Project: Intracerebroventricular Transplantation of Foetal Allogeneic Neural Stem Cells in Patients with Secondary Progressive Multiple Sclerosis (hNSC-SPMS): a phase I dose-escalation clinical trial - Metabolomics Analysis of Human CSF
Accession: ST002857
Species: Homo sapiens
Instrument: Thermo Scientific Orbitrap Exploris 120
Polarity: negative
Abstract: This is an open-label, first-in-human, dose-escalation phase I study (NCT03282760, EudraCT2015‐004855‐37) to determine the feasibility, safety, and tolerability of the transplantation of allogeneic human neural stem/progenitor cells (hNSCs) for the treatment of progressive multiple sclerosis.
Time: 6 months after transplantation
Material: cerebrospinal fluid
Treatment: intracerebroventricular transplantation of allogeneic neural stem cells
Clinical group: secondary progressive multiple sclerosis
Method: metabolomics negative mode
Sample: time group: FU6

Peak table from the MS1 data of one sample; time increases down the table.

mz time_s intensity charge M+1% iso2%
307.1944 133 7.7e5 - - -
311.0629 133 7.7e5 - - -
670.1757 133 3.0e5 - - -
939.1615 133 2.4e5 - - -
381.1954 133 2.4e5 - - -
413.1663 133 1.6e5 - - -
617.4820 133 1.6e5 - - -
312.0622 133 1.5e5 - - -
343.2492 133 1.2e5 - - -
536.3807 133 8.5e4 - - -
431.0327 134 1.5e6 1 26 23
449.0433 134 1.4e6 - - -
391.0193 134 1.1e6 - - -
283.1551 134 1.0e6 - - -
241.1810 134 6.8e5 1 24 -
463.0590 134 6.6e5 - - -
301.0058 134 4.7e5 - - -
302.0224 134 4.6e5 - - -
451.0400 134 3.8e5 - - -
527.0751 134 2.9e5 - - -
393.0162 134 2.8e5 - - -
279.1967 134 2.3e5 - - -
377.0040 134 2.0e5 - - -
850.5602 134 1.9e5 1 58 -
318.9798 134 1.8e5 - - -
284.9745 134 1.8e5 - - -
393.1045 134 1.6e5 - - -
335.1174 134 1.1e5 - - -
160.0377 134 1.1e5 - - -
794.5462 134 9.5e4 - - -
393.3119 134 6.7e4 - - -
213.1496 134 6.6e4 - - -
389.0945 134 1.5e6 - - -
425.1853 134 1.5e6 1 16 -
221.1215 134 6.4e5 - - -
126.9647 134 5.3e5 - - -
408.2686 134 1.4e5 - - -
180.9568 134 8.7e4 - - -
898.4912 134 7.4e4 - - -
225.0076 134 1.1e6 - - -
375.0420 134 1.1e6 - - -
240.0229 134 9.3e5 - - -
311.2228 134 8.4e5 1 15 -
405.2857 134 4.8e5 - - -
391.2704 134 2.9e5 - - -
136.8632 134 2.8e5 - - -
269.2122 134 2.4e5 - - -
942.1599 134 1.1e5 - - -
207.1058 134 1.1e5 - - -
135.0425 134 7.4e4 - - -
306.1967 134 6.9e5 - - -
428.8737 134 5.1e5 - - -
426.0525 134 3.0e5 - - -
821.1162 134 2.7e5 - - -
226.0072 134 1.8e5 - - -
657.1572 134 1.7e5 - - -
523.0618 134 1.1e5 - - -
954.1230 134 1.0e5 - - -
121.0296 134 8.3e4 - - -
389.0767 135 1.3e6 - - -
893.1560 135 1.2e6 1 70 55
226.9869 135 1.2e6 - - -
65.0145 135 9.8e5 - - -
225.1496 135 6.8e5 - - -
563.3804 135 6.0e5 - - -
427.0502 135 5.9e5 1 19 -
83.0502 135 4.6e5 - - -
803.1059 135 4.4e5 - - -
805.1048 135 2.6e5 1 51 -
671.1727 135 2.1e5 - - -
940.1616 135 1.9e5 - - -
593.3733 135 1.7e5 - - -
126.9050 135 1.5e5 - - -
372.2940 135 1.4e5 - - -
955.1213 135 1.1e5 - - -
447.0641 135 1.3e6 - - -
599.0601 135 1.2e6 - - -
158.9390 135 9.8e5 - - -
183.1390 135 7.0e5 - - -
451.0227 135 4.2e5 1 26 -
389.0400 135 2.4e5 - - -
793.5578 135 1.4e5 - - -
449.0606 135 4.3e5 - - -
435.0454 135 2.3e5 - - -
166.0405 135 1.4e6 - - -
301.0410 135 1.4e6 - - -
317.0551 135 1.1e6 - - -
379.2159 135 6.7e5 - - -
123.9021 135 6.0e5 - - -
173.0252 135 5.7e5 - - -
243.1966 135 5.6e5 - - -
788.5444 135 4.0e5 - - -
953.1222 135 2.5e5 - - -
840.5759 136 1.2e6 1 44 -
433.0661 136 1.0e6 - - -
374.0448 136 7.4e5 - - -
931.1308 136 6.7e5 1 68 -
864.5761 136 5.9e5 - - -
225.0619 136 4.4e5 - - -
929.1329 136 4.4e5 - - -
